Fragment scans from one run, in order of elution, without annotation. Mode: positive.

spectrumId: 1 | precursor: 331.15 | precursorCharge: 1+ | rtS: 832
pk 200.11 9; pk 201.02 6; pk 212.94 10; pk 215.92 15; pk 223.07 7; pk 237.05 7
pk 265.25 10; pk 268.42 6; pk 269.12 6; pk 275.06 20; pk 277.16 14; pk 286.17 11
pk 295.19 50; pk 303.08 12; pk 307.21 6; pk 311.23 37; pk 312.13 14; pk 313.16 100
pk 313.57 6; pk 314.26 15; pk 318.01 7; pk 330.78 7

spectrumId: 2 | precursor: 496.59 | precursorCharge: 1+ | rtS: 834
pk 214.96 8; pk 302.65 11; pk 478.36 100; pk 479.42 24

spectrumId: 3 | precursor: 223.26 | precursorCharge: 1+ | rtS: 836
pk 203.01 62; pk 203.99 32; pk 205.06 100; pk 205.77 8; pk 207.04 6; pk 209.06 8
pk 210.02 6

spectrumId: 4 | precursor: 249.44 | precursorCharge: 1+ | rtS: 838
pk 203.28 7; pk 205.07 19; pk 206.88 17; pk 212.93 35; pk 221.22 14; pk 223.04 20
pk 228.94 36; pk 230.33 4; pk 231.14 100; pk 232.18 31; pk 232.98 23; pk 235.22 5
pk 237.05 4; pk 237.63 8

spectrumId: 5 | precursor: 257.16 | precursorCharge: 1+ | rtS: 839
pk 200.09 14; pk 201.09 17; pk 201.98 14; pk 202.94 6; pk 205.26 21; pk 209.12 7
pk 210.94 89; pk 213.23 90; pk 215.00 19; pk 219.04 62; pk 220.06 23; pk 221.05 7
pk 224.93 40; pk 227.94 11; pk 230.05 24; pk 236.20 4; pk 237.03 100; pk 237.96 29
pk 239.14 43; pk 240.14 7; pk 241.13 34; pk 257.13 46

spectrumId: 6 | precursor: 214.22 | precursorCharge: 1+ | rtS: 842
pk 203.82 100

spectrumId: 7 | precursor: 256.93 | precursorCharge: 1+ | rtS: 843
pk 200.05 34; pk 201.15 10; pk 208.96 34; pk 211.32 25; pk 212.97 33; pk 214.92 9
pk 219.23 100; pk 226.02 5; pk 226.94 6; pk 237.12 90; pk 237.54 9; pk 238.98 21
pk 240.34 4; pk 244.34 9; pk 248.96 14; pk 249.31 4; pk 254.75 9; pk 256.85 14
pk 257.28 5

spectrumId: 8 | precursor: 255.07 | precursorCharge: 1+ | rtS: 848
pk 200.14 8; pk 200.94 3; pk 208.99 13; pk 211.23 14; pk 214.88 4; pk 217.13 26
pk 219.17 39; pk 220.94 8; pk 224.89 7; pk 232.86 8; pk 235.03 49; pk 236.26 14
pk 237.11 100; pk 245.92 11; pk 251.97 11

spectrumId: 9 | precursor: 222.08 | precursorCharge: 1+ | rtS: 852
pk 201.97 8; pk 203.06 28; pk 204.23 4; pk 205.08 100; pk 206.05 22

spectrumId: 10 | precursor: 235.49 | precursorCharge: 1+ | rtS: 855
pk 201.22 4; pk 202.12 3; pk 203.12 3; pk 206.05 3; pk 207.05 25; pk 209.08 91
pk 214.98 13; pk 217.03 100; pk 217.93 11; pk 219.01 22

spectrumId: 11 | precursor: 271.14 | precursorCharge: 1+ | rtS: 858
pk 200.94 13; pk 205.06 7; pk 209.08 41; pk 209.33 4; pk 213.02 5; pk 214.79 22
pk 215.21 5; pk 222.82 6; pk 224.06 5; pk 226.15 5; pk 233.22 15; pk 237.07 100
pk 240.11 26; pk 246.52 18; pk 251.09 32; pk 252.03 22; pk 253.04 18; pk 254.09 10
pk 256.77 8; pk 258.92 8; pk 269.09 6; pk 270.98 7

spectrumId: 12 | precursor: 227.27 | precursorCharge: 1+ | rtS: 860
pk 207.04 100; pk 208.13 29; pk 209.04 49; pk 209.86 11; pk 211.19 14; pk 226.87 11

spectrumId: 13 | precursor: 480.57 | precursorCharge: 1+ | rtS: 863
pk 339.36 24; pk 419.32 3; pk 462.27 100; pk 462.54 10; pk 463.20 16

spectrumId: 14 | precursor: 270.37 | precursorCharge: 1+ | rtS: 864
pk 207.15 4; pk 209.03 18; pk 211.12 100; pk 214.88 13; pk 215.82 4; pk 217.12 5
pk 218.22 5; pk 223.02 4; pk 233.13 4; pk 235.20 26; pk 237.06 96; pk 238.10 7
pk 240.17 16; pk 243.02 5; pk 250.09 15; pk 251.11 29; pk 252.08 58; pk 253.25 47
pk 254.21 3; pk 257.02 3; pk 261.62 5

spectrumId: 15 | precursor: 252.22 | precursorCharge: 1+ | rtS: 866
pk 209.21 4; pk 211.02 8; pk 217.17 100; pk 218.29 9; pk 220.81 4; pk 224.15 4
pk 230.82 5; pk 232.05 5; pk 233.20 24; pk 235.14 58; pk 236.21 6

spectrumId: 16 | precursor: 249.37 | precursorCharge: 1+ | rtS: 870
pk 205.12 4; pk 207.98 19; pk 211.14 14; pk 213.22 21; pk 214.14 4; pk 214.95 4
pk 221.10 15; pk 227.03 6; pk 229.25 15; pk 229.62 7; pk 231.09 100; pk 231.56 15
pk 232.19 6; pk 238.95 3; pk 247.32 4

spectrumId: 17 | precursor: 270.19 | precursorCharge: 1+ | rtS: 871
pk 208.02 8; pk 209.03 24; pk 211.10 23; pk 212.06 7; pk 215.15 11; pk 217.13 9
pk 222.03 6; pk 223.06 9; pk 225.06 8; pk 232.20 8; pk 233.23 17; pk 237.02 100
pk 238.03 5; pk 240.42 7; pk 243.24 4; pk 249.67 9; pk 250.16 6; pk 251.10 86
pk 253.27 17; pk 258.02 5; pk 266.95 6; pk 270.02 15

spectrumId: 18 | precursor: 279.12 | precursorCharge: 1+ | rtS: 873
pk 200.99 13; pk 209.16 4; pk 217.00 5; pk 219.03 100; pk 220.02 3; pk 220.94 14
pk 222.11 6; pk 231.25 4; pk 243.13 5; pk 258.16 16; pk 259.07 20; pk 260.19 18
pk 261.04 8

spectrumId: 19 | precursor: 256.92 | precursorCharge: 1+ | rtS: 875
pk 200.39 13; pk 201.14 94; pk 210.45 4; pk 211.17 15; pk 214.95 5; pk 219.18 50
pk 219.97 4; pk 223.34 4; pk 225.22 7; pk 229.09 5; pk 234.04 5; pk 237.19 100
pk 238.24 21; pk 239.15 20; pk 240.13 25; pk 242.76 11; pk 244.14 4; pk 245.67 7
pk 255.12 4; pk 257.11 5

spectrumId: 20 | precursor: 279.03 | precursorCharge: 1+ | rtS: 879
pk 201.02 39; pk 202.03 7; pk 202.65 4; pk 204.98 5; pk 216.15 11; pk 218.97 100
pk 220.09 22; pk 221.02 7; pk 223.10 15; pk 229.05 5; pk 231.24 8; pk 232.94 6
pk 241.12 6; pk 243.41 8; pk 250.92 6; pk 258.26 32; pk 259.15 64; pk 259.55 10
pk 261.06 15; pk 261.83 5; pk 266.20 6; pk 273.66 4

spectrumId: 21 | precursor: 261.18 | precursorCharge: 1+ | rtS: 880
pk 200.09 19; pk 201.16 23; pk 201.94 8; pk 204.06 36; pk 205.22 11; pk 212.94 5
pk 215.05 46; pk 223.04 40; pk 227.55 10; pk 229.00 4; pk 230.10 5; pk 230.92 31
pk 233.03 27; pk 235.84 8; pk 241.14 71; pk 242.13 63; pk 243.13 100; pk 246.82 8
pk 248.02 26; pk 249.04 7; pk 260.86 27

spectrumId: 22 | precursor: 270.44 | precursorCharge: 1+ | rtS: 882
pk 201.13 9; pk 204.87 6; pk 208.23 10; pk 209.07 30; pk 211.16 16; pk 211.96 10
pk 213.06 5; pk 221.00 6; pk 229.18 5; pk 232.22 6; pk 233.17 33; pk 235.15 5
pk 237.05 100; pk 238.04 16; pk 240.05 4; pk 240.53 7; pk 244.76 5; pk 250.17 4
pk 251.05 42; pk 252.99 20; pk 253.37 3; pk 257.02 8

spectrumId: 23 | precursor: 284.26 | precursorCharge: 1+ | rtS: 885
pk 200.94 33; pk 203.17 20; pk 207.22 9; pk 209.02 15; pk 210.95 39; pk 213.25 28
pk 226.12 17; pk 233.08 9; pk 237.05 11; pk 239.02 8; pk 240.14 17; pk 246.22 17
pk 247.33 48; pk 248.22 13; pk 257.07 25; pk 264.21 55; pk 265.26 100; pk 267.08 73
pk 267.89 40; pk 269.41 6; pk 273.12 23; pk 274.02 15

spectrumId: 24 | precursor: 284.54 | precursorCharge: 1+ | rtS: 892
pk 205.12 7; pk 211.08 5; pk 213.04 4; pk 222.25 21; pk 227.12 8; pk 234.84 12
pk 239.07 6; pk 239.94 4; pk 241.06 8; pk 246.27 7; pk 247.23 59; pk 248.29 11
pk 251.02 6; pk 263.07 13; pk 263.80 26; pk 265.12 100; pk 266.04 30; pk 267.21 14
pk 268.23 17; pk 272.72 5; pk 279.77 11; pk 280.84 5

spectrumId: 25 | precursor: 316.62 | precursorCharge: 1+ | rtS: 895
pk 242.99 3; pk 255.23 100; pk 256.21 11; pk 298.33 14

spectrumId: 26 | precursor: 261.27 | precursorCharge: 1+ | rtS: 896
pk 201.15 6; pk 203.13 9; pk 204.02 19; pk 205.12 7; pk 213.54 5; pk 215.32 9
pk 217.02 14; pk 217.92 5; pk 218.98 9; pk 223.12 17; pk 229.73 10; pk 231.27 19
pk 232.08 12; pk 241.14 90; pk 241.96 25; pk 243.09 86; pk 244.17 100; pk 250.95 6
pk 258.20 4; pk 259.01 39

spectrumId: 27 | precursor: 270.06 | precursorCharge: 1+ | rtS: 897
pk 205.29 4; pk 207.25 6; pk 208.98 14; pk 211.15 6; pk 212.16 4; pk 217.23 5
pk 220.87 3; pk 233.22 25; pk 234.05 10; pk 235.18 3; pk 237.02 100; pk 251.14 13
pk 252.22 9; pk 252.90 30; pk 253.35 4; pk 258.24 7

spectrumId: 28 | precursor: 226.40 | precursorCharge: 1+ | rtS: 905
pk 207.06 10; pk 209.11 100; pk 210.10 10; pk 211.03 4

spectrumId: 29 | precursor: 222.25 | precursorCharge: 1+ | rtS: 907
pk 200.95 9; pk 203.08 43; pk 204.16 24; pk 205.03 100; pk 206.01 38

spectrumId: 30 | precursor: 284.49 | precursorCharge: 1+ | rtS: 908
pk 200.95 11; pk 202.25 12; pk 203.02 13; pk 213.19 10; pk 219.17 8; pk 224.02 5
pk 225.02 8; pk 226.96 17; pk 236.97 22; pk 240.13 11; pk 241.36 21; pk 247.07 16
pk 252.12 7; pk 253.97 14; pk 255.04 7; pk 264.13 28; pk 265.22 100; pk 266.17 61
pk 269.09 10; pk 270.07 8; pk 270.86 13; pk 284.34 5

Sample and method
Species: Glutamicibacter arilaitensis
Acquired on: impact
Medium: 10% liquid cheese curd medium
Treatment: untreated (no desferrioxamine)
Setting: large scale culture
Strain: JB182
Title: fractionated extractions JB182 qTOF Fractions D E F
